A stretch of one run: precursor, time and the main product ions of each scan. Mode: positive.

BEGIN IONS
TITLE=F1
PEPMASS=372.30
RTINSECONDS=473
330.90 53
328.30 32
326.29 42
320.89 36
310.91 32
294.95 34
294.91 36
281.30 34
272.85 33
268.95 29
268.30 100
208.47 35
177.10 34
130.89 33
END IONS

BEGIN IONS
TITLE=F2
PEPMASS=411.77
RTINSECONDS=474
381.30 35
355.22 35
354.87 51
345.21 90
339.22 100
338.22 37
337.20 42
313.21 54
308.91 37
299.19 37
295.19 30
231.93 40
208.94 32
139.00 34
END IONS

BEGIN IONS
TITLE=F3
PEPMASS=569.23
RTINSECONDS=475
569.23 100
567.33 8
484.81 9
476.82 10
474.83 9
463.81 9
460.81 9
435.82 10
406.85 9
394.86 9
287.21 10
210.12 9
158.96 10
109.11 11
END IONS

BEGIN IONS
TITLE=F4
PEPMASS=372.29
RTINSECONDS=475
354.89 47
326.29 79
292.31 52
283.24 36
276.13 39
269.31 49
268.30 100
193.05 38
120.01 39
116.05 39
109.05 40
107.09 47
102.07 43
99.03 41
END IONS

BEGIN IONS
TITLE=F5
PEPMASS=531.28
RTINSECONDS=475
488.30 40
416.85 37
356.85 42
339.64 38
274.93 48
262.93 36
181.02 34
165.06 40
156.00 36
133.06 54
120.09 37
119.09 100
95.05 39
92.06 40
END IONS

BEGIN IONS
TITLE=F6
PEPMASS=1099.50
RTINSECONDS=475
1005.52 17
943.60 8
936.67 12
919.63 8
878.10 10
840.70 10
721.49 12
682.86 8
572.22 10
571.34 11
571.23 29
570.24 43
569.23 100
553.27 16
END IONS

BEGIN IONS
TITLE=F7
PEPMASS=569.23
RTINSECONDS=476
569.32 14
569.23 100
569.13 11
543.97 12
508.82 17
463.79 12
451.49 10
444.84 13
440.39 11
339.11 11
260.01 10
226.95 11
181.08 11
158.97 12
END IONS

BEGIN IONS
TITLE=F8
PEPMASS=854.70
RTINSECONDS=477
854.70 15
851.66 14
791.56 13
787.51 12
756.13 14
743.20 16
679.24 13
615.74 13
594.97 13
553.25 21
534.86 17
380.20 15
184.07 100
124.12 13
END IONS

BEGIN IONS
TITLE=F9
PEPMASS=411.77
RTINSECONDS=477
388.89 61
380.51 68
372.28 54
370.89 54
363.23 75
356.88 69
350.88 53
346.84 58
341.24 100
338.87 58
337.85 54
325.22 62
292.91 56
209.08 53
END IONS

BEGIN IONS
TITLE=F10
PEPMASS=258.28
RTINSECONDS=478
236.95 100
234.93 43
218.94 47
212.93 40
200.93 43
198.92 40
193.12 45
176.94 38
174.97 45
149.02 46
134.10 39
133.98 47
121.03 71
100.99 37
END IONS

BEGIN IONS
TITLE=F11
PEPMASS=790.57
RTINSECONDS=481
788.61 20
741.30 11
660.30 12
659.29 14
606.56 19
605.55 23
603.53 14
599.51 11
184.07 100
157.10 11
157.08 21
150.13 10
121.10 11
104.10 12
END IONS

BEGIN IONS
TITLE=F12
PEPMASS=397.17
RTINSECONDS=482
365.15 43
356.14 21
349.38 24
343.30 21
331.23 30
319.20 21
270.48 24
267.65 23
266.66 24
237.25 21
197.08 19
161.13 34
158.97 22
147.12 100
END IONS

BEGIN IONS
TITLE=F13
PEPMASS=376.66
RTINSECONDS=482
360.16 22
355.19 22
312.20 23
301.87 20
294.95 20
292.92 25
292.08 21
277.17 28
274.90 21
270.93 25
253.57 26
234.93 20
147.12 100
121.11 19
END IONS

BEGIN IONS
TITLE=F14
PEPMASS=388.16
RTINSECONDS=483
365.64 71
365.11 74
351.52 82
346.21 70
345.21 100
312.90 65
301.91 73
296.20 73
295.20 62
288.89 81
276.90 62
225.92 76
190.17 64
179.10 83
END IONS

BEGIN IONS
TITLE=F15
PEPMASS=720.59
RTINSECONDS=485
720.59 16
720.54 7
660.32 9
660.28 11
659.29 14
578.52 9
568.27 8
518.88 8
458.90 9
422.85 9
185.07 7
184.07 100
164.01 8
107.96 10
END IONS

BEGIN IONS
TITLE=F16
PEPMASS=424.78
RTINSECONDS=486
410.30 20
361.20 26
346.85 29
343.20 100
340.23 22
339.22 40
336.92 19
296.87 21
288.92 19
281.68 23
224.90 22
220.94 40
214.92 20
147.11 21
END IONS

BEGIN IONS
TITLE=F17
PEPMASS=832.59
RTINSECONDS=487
832.61 45
832.57 73
829.39 35
780.79 32
773.56 31
773.51 95
731.68 35
716.69 34
650.53 50
649.55 33
627.03 37
527.33 34
445.26 37
184.07 100
END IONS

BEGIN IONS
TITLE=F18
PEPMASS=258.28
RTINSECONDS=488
254.95 26
252.95 49
236.95 84
235.94 42
234.94 12
218.95 46
216.93 60
212.93 58
200.94 46
199.92 100
198.92 54
191.94 47
END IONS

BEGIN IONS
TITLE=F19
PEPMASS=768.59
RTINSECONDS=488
768.60 55
710.52 25
709.52 34
644.25 23
639.39 21
626.21 21
625.51 23
571.43 28
465.32 21
437.20 22
339.29 27
255.16 23
203.18 21
184.07 100
END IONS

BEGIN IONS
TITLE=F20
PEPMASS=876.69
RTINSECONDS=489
876.70 45
876.54 19
826.48 20
818.62 21
817.61 23
806.62 19
796.63 19
790.49 26
777.62 25
623.51 19
613.55 25
534.85 22
526.33 19
184.07 100
END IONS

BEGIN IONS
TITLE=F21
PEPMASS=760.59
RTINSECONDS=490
760.61 12
698.50 19
684.08 11
648.79 11
621.50 13
572.86 17
523.38 11
459.84 12
340.30 12
240.92 10
185.07 18
184.07 100
164.01 15
157.11 14
END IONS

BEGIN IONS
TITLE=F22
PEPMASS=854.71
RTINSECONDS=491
854.71 30
818.63 15
783.62 14
782.58 13
768.60 14
681.04 13
657.99 16
650.72 14
602.83 20
530.81 15
313.20 16
185.08 15
184.07 100
164.93 15
END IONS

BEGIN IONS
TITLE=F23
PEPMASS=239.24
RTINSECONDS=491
219.00 32
213.08 32
167.07 40
166.92 51
153.00 41
150.99 41
144.91 45
135.12 41
124.12 45
116.93 100
107.96 34
100.99 55
100.96 37
97.99 78
END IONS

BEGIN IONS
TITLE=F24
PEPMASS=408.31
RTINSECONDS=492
334.27 40
333.25 53
279.22 44
264.28 62
252.92 42
251.13 40
250.18 82
247.62 46
242.93 41
224.92 38
184.08 100
166.07 38
163.01 43
152.53 45
END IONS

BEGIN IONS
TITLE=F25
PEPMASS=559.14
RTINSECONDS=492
559.14 65
513.14 23
430.79 30
413.31 21
371.23 24
319.23 24
312.07 23
302.21 49
301.21 100
301.05 22
300.35 21
296.21 30
290.41 22
239.14 25
END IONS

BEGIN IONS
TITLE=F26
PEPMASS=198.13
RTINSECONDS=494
198.11 21
192.99 51
181.97 22
176.98 31
174.97 100
161.96 28
158.97 41
156.96 47
152.95 15
140.96 30
138.95 17
126.03 19
109.10 24
98.98 16
END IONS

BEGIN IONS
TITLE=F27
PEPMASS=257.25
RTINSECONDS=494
252.95 96
236.95 36
234.93 31
225.01 38
224.91 41
216.93 56
204.92 40
200.93 46
198.92 32
194.91 34
161.91 44
154.95 37
152.95 35
134.94 100
END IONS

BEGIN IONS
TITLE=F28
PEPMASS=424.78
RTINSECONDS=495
378.79 27
361.20 35
360.74 24
345.21 24
344.20 37
343.24 26
343.19 100
331.22 69
323.23 31
313.20 51
295.21 29
288.92 35
220.94 31
179.02 26
END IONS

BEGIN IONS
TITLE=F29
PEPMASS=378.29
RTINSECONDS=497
359.25 45
341.24 55
323.23 24
312.91 35
276.89 32
265.67 25
245.66 55
245.16 55
223.05 45
209.65 25
191.02 25
149.01 35
121.03 38
112.03 100
END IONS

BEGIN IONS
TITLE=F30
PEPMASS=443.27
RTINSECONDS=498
441.32 27
359.25 100
342.25 24
341.24 90
339.22 27
323.23 91
319.96 22
272.92 21
262.27 18
246.53 18
180.96 22
154.94 18
131.00 31
112.99 20
END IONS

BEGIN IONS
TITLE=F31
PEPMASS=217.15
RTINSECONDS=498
210.96 37
198.08 9
194.91 15
188.14 25
167.02 20
160.99 21
158.93 24
156.96 15
149.02 24
135.10 24
133.10 37
131.00 100
98.98 7
END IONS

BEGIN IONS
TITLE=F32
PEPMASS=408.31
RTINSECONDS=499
357.22 35
345.84 22
340.23 44
339.22 100
322.21 37
321.21 93
313.20 40
250.18 23
242.92 29
240.04 24
226.23 23
210.98 24
192.14 24
136.07 24
END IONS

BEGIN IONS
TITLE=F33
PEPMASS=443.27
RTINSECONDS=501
367.26 10
361.25 10
360.25 18
359.25 48
342.24 18
341.24 100
323.23 58
316.87 10
239.11 10
236.12 12
197.08 10
167.03 11
112.99 13
104.11 11
END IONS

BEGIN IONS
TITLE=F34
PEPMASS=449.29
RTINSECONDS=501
381.30 100
368.40 46
362.24 42
345.23 47
341.24 43
329.24 69
321.22 43
290.29 58
257.14 39
250.15 48
187.10 46
181.01 50
138.53 43
137.02 50
END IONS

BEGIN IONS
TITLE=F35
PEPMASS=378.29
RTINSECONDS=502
378.29 35
359.25 46
343.25 19
341.30 36
341.24 42
323.23 40
246.16 16
245.66 35
245.16 100
223.05 43
199.14 16
149.01 24
131.00 33
112.03 46
END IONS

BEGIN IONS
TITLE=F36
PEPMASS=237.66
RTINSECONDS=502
182.16 7
179.18 8
166.99 7
149.01 36
137.13 9
131.00 100
127.15 8
119.00 8
112.99 25
101.00 10
98.98 19
97.97 7
95.09 8
65.76 8
END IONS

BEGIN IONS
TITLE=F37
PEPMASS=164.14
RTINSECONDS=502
164.26 18
164.14 18
152.36 17
150.12 14
149.12 44
148.11 36
147.10 33
136.11 31
135.10 56
134.10 100
132.08 29
122.06 34
94.07 39
88.95 39
END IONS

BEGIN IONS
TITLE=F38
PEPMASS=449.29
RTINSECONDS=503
405.30 25
387.26 28
382.29 45
381.30 75
360.25 38
345.23 25
341.24 25
329.25 100
327.22 22
321.22 26
300.88 23
289.25 25
137.02 22
109.10 26
END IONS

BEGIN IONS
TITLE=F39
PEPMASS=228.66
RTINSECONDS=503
185.12 30
176.98 20
165.01 24
155.98 21
150.01 28
149.01 47
134.99 25
131.00 100
130.97 29
112.99 25
109.03 29
98.97 27
95.09 30
91.06 23
END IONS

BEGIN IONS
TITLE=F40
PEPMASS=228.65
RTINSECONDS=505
212.59 23
197.06 18
167.02 22
161.02 18
149.01 25
144.99 21
144.00 24
131.00 100
114.92 33
109.10 23
107.09 17
100.07 20
98.98 23
98.94 20
END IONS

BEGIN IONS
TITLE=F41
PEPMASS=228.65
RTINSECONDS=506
226.22 52
222.15 24
170.96 27
167.11 36
167.05 44
163.01 41
149.01 29
132.01 41
131.00 100
120.06 40
98.98 34
97.99 42
97.10 30
86.97 26
END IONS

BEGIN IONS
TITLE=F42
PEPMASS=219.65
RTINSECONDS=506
206.93 28
194.91 22
167.03 18
162.94 25
156.05 19
150.97 25
149.01 76
134.99 27
134.12 19
131.00 100
112.99 28
98.97 31
97.10 32
94.02 31
END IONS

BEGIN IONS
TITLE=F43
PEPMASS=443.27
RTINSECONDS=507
379.26 34
363.85 31
359.25 95
341.24 100
324.22 31
323.23 68
314.21 35
312.84 34
184.08 55
179.07 32
158.97 30
137.02 37
131.00 35
112.99 35
END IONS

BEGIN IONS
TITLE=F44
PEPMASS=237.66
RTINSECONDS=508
224.10 18
217.93 16
213.16 17
177.12 18
152.11 18
149.01 39
147.02 17
140.04 16
131.00 100
128.11 15
120.02 18
112.99 19
100.99 17
97.10 20
END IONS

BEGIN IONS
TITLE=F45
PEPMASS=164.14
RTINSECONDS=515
164.14 29
149.12 88
148.11 40
139.06 39
139.01 18
136.11 33
135.11 89
134.20 14
134.10 100
121.09 31
120.08 45
106.06 66
104.10 40
97.96 26
END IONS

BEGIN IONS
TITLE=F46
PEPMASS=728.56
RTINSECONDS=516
728.54 24
641.93 16
589.55 16
545.45 27
442.93 16
392.28 22
370.87 16
365.19 20
340.31 21
337.28 100
289.30 16
252.97 16
226.95 17
146.98 24
END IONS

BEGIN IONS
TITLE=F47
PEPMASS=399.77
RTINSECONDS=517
360.84 36
339.22 100
331.23 59
321.22 48
312.87 30
296.20 31
257.95 50
252.76 32
195.10 36
194.95 34
140.96 38
125.00 34
109.10 29
107.96 35
END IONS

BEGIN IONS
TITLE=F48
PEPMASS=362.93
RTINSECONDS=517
363.25 88
335.90 49
326.16 47
303.91 48
303.09 32
300.88 33
234.93 50
226.95 67
209.11 35
198.08 48
197.09 34
184.07 52
158.96 100
90.98 48
END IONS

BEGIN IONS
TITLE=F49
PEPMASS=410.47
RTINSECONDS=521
410.47 100
410.21 9
332.85 8
264.27 15
257.22 10
252.64 8
243.29 9
242.28 9
221.12 9
186.22 9
180.95 9
162.95 8
98.98 8
91.06 9
END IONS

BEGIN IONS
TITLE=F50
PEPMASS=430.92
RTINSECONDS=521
431.28 32
429.26 32
363.12 31
345.19 44
339.28 32
339.22 34
320.59 37
311.18 32
279.91 31
266.90 31
227.95 49
226.95 100
224.93 33
158.97 35
END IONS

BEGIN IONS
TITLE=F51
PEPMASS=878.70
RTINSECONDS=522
878.69 47
817.62 38
812.61 29
810.60 38
782.56 30
743.57 25
742.58 39
732.73 40
631.49 26
584.82 27
575.49 36
362.93 27
265.97 30
184.07 100
END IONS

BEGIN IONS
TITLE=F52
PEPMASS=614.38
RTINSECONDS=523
521.52 22
520.51 71
502.49 25
447.84 20
367.91 18
366.14 33
264.27 81
204.09 75
186.08 30
168.07 100
144.07 25
139.05 32
138.05 81
109.03 19
END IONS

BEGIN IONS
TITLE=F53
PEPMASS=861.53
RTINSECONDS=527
859.70 18
794.60 38
726.56 48
725.56 100
715.59 21
666.49 32
660.77 20
605.55 18
596.80 19
553.64 22
545.20 19
542.49 23
283.04 23
184.07 35
END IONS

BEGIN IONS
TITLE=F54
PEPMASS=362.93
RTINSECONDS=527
363.24 74
361.32 84
342.25 87
300.90 63
232.22 66
232.06 87
230.06 52
226.95 100
192.92 100
90.98 69
END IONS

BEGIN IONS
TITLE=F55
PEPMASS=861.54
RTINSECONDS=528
842.59 21
795.61 21
794.60 22
732.52 16
726.57 43
725.56 100
667.50 18
623.71 18
519.50 20
400.28 18
349.20 15
262.26 15
184.07 15
146.98 15
END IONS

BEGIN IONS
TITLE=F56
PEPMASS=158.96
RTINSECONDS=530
159.09 41
146.09 100
118.06 41
END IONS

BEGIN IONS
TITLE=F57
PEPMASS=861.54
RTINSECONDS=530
796.65 34
790.58 29
790.57 30
752.78 33
726.56 56
725.72 30
725.56 100
666.48 40
643.78 32
519.50 33
518.50 36
500.48 43
391.88 36
321.87 32
END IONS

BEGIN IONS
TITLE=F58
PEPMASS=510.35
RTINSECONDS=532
510.57 100
510.35 76
508.27 14
485.79 14
481.81 13
398.20 13
396.17 14
375.94 12
371.29 19
362.76 18
313.19 18
308.92 14
226.96 14
150.14 17
END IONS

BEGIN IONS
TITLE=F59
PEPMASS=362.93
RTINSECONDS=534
363.25 46
361.33 21
359.25 23
348.90 18
341.24 27
323.24 21
300.89 18
295.10 24
279.09 24
231.09 36
226.96 30
176.98 27
158.96 100
150.13 29
END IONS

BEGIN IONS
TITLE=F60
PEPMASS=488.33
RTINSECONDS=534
488.52 56
488.34 100
486.42 48
394.77 55
381.03 59
353.27 44
315.19 57
308.90 54
304.90 54
296.04 46
240.92 91
216.92 51
200.95 56
129.06 70
END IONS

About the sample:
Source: Homo sapiens
Mass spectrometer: maXis
Preparation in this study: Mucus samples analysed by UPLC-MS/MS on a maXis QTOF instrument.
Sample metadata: material: lung mucus (sputum)
Project: CF sinusitis samples
MassIVE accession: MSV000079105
